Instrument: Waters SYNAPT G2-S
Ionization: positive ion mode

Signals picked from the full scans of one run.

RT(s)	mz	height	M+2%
774	240.006	3.5e2	-
774	250.871	3.0e2	-
774	329.230	3.0e2	-
774	400.218	2.8e2	-
774	204.114	2.7e2	-
774	178.161	2.4e2	-
774	184.113	2.0e2	-
778	483.178	1.4e3	-
778	377.121	1.0e3	-
778	467.205	1.0e3	-
778	499.153	8.1e2	-
778	335.128	5.3e2	-
778	147.092	4.9e2	-
778	175.133	4.6e2	-
778	817.670	3.1e2	-
778	489.194	2.4e2	-
782	111.092	1.1e3	-
782	110.072	8.2e2	-
782	174.083	3.5e2	-
786	245.100	1.0e3	-
786	166.110	5.3e2	-
786	141.103	2.8e2	-
786	206.130	2.6e2	-
791	168.113	5.1e2	-
791	292.072	4.9e2	-
791	130.159	4.3e2	-
791	461.142	3.6e2	-
791	208.111	3.0e2	-
791	421.235	2.9e2	-
791	343.878	2.5e2	-
794	146.981	1.7e3	-
794	139.915	1.2e3	-
794	178.123	9.2e2	-
794	109.077	8.8e2	-
794	107.061	8.6e2	-
794	249.048	7.7e2	-
794	123.942	7.6e2	-
794	331.209	7.2e2	-
794	289.069	6.8e2	-
794	259.915	6.5e2	-
794	479.853	6.0e2	-
794	411.860	5.2e2	-
794	291.864	4.4e2	-
794	207.124	4.1e2	-
794	179.118	3.8e2	-
794	347.129	3.8e2	-
794	274.169	3.8e2	-
794	333.154	3.3e2	-
794	398.240	3.3e2	-
794	435.169	2.9e2	-
798	213.112	2.2e3	-
798	190.912	2.1e3	-
798	148.088	2.1e3	-
798	124.923	1.2e3	-
798	342.860	1.1e3	-
798	276.871	1.1e3	-
798	782.733	1.0e3	-
798	630.785	9.1e2	-
798	290.074	9.1e2	-
798	206.886	9.0e2	-
798	562.795	8.9e2	-
798	463.875	8.1e2	-
798	699.784	4.8e2	-
798	303.105	4.4e2	-
798	344.859	4.0e2	-
798	301.142	3.7e2	-
802	260.898	1.9e3	-
802	656.793	1.5e3	-
802	134.072	1.4e3	-
802	216.923	1.3e3	-
802	826.722	4.2e2	-
806	120.081	3.4e2	-
811	144.993	2.2e3	-
811	197.917	1.9e3	-
811	225.912	1.4e3	-
811	133.064	1.2e3	-
811	127.957	9.7e2	-
811	154.968	9.3e2	-
811	115.980	7.1e2	-
811	113.941	6.8e2	-
811	132.955	6.4e2	-
811	110.977	5.6e2	-
811	109.961	5.2e2	-
811	226.897	3.2e2	-
814	131.931	2.5e3	-
814	111.969	1.3e3	-
819	139.964	5.8e2	-
819	127.980	5.2e2	-
819	160.965	4.3e2	-
819	347.818	4.1e2	-
819	260.889	3.2e2	-
819	146.953	3.0e2	-
819	229.861	2.7e2	-
819	220.112	2.6e2	-
822	201.888	1.6e3	-
822	279.865	1.2e3	-
822	217.860	9.5e2	-
822	149.957	7.2e2	-
822	186.957	6.0e2	-
822	185.893	5.7e2	-
822	173.870	4.7e2	-
822	217.103	3.7e2	-
822	140.998	3.5e2	-
822	154.991	3.4e2	-
822	202.896	3.2e2	-
826	131.951	2.3e3	-
826	247.893	1.6e3	-
826	307.860	1.5e3	-
826	124.957	1.3e3	-
826	188.938	7.6e2	-
826	177.902	7.2e2	-
826	453.787	6.7e2	-
826	246.864	6.4e2	-
826	138.960	6.3e2	-
826	290.859	6.0e2	-
826	150.915	5.8e2	-
826	226.393	4.8e2	-
826	216.934	4.6e2	-
826	240.393	4.1e2	-
826	240.883	4.0e2	-
826	110.962	3.8e2	-
826	140.972	3.0e2	-
826	104.959	2.7e2	-
826	305.865	2.5e2	-
826	166.958	2.1e2	-
830	172.978	2.2e3	-
830	275.889	1.6e3	-
830	145.931	1.3e3	-
830	303.883	1.2e3	-
830	135.993	1.2e3	-
830	276.885	1.1e3	-
830	392.815	1.0e3	-
830	234.863	9.7e2	-
830	219.899	9.2e2	-
830	218.868	9.1e2	-
830	172.862	9.0e2	-
830	260.862	8.6e2	-
830	219.928	6.6e2	-
830	234.944	6.0e2	-
830	100.933	5.8e2	-
830	136.463	5.8e2	-
830	196.411	5.7e2	-
830	301.076	5.2e2	-
830	295.838	5.0e2	-
830	187.405	4.2e2	-
830	185.927	4.2e2	-
830	174.878	4.1e2	-
830	210.408	4.0e2	-
830	329.847	3.8e2	-
830	270.885	3.8e2	-
830	115.940	3.3e2	-
830	151.946	3.2e2	-
830	425.785	3.1e2	-
830	269.876	2.7e2	-
830	174.938	2.5e2	-
834	101.941	1.4e3	-
834	102.014	7.9e2	-
834	322.891	7.2e2	-
834	192.922	4.9e2	-
834	177.969	4.8e2	-
834	412.759	4.1e2	-
834	325.871	3.9e2	-
834	183.957	3.8e2	-
834	409.761	3.6e2	-
834	157.962	3.4e2	-
834	135.946	3.1e2	-
834	386.839	2.4e2	-
839	196.913	1.8e3	-
839	201.956	9.2e2	-
839	191.932	8.3e2	-
839	348.886	4.4e2	-
839	246.893	4.3e2	-
839	224.907	3.5e2	-
839	176.935	3.4e2	-
839	280.866	3.3e2	-
839	207.986	3.2e2	-
839	206.949	3.2e2	-
839	212.939	2.9e2	-
839	182.934	2.1e2	-
842	367.828	6.8e2	-
842	193.933	4.4e2	-
842	246.860	4.2e2	-
842	285.881	3.5e2	-
842	128.972	3.2e2	-
842	119.090	3.0e2	-
842	280.871	2.6e2	-
842	408.792	2.5e2	-
842	194.954	2.5e2	-
842	256.878	2.4e2	-
842	128.951	2.2e2	-
842	257.886	2.0e2	-
842	195.931	1.9e2	-
842	216.874	1.6e2	-
847	131.963	5.9e2	-
847	168.925	3.9e2	-
847	173.982	3.6e2	-
847	173.931	3.5e2	-
847	183.923	3.2e2	-
847	178.911	3.1e2	-
847	339.832	2.6e2	-
847	295.850	2.3e2	-
847	130.942	1.6e2	-
847	328.821	1.5e2	-
847	248.959	1.5e2	-
850	210.934	4.3e2	-
850	156.967	3.5e2	-
850	216.932	3.2e2	-
850	312.841	2.4e2	-
850	201.864	2.0e2	-
850	373.814	1.8e2	-
853	149.907	6.9e2	-
853	385.839	6.0e2	-
853	263.902	2.5e2	-
853	235.939	1.5e2	-
858	177.965	3.8e2	-
858	287.914	3.6e2	-
858	238.937	3.4e2	-
858	371.868	1.8e2	-
858	227.938	1.6e2	-
858	231.892	1.5e2	-
858	129.014	1.4e2	-
858	149.961	1.4e2	-
858	105.035	1.0e2	-
861	169.906	3.1e2	-
861	308.865	2.2e2	-
861	202.961	2.1e2	-
861	164.921	1.4e2	-
866	166.933	3.3e2	-
866	174.937	2.3e2	-
870	138.964	2.7e2	-
870	312.846	2.3e2	-
874	307.865	7.0e2	-
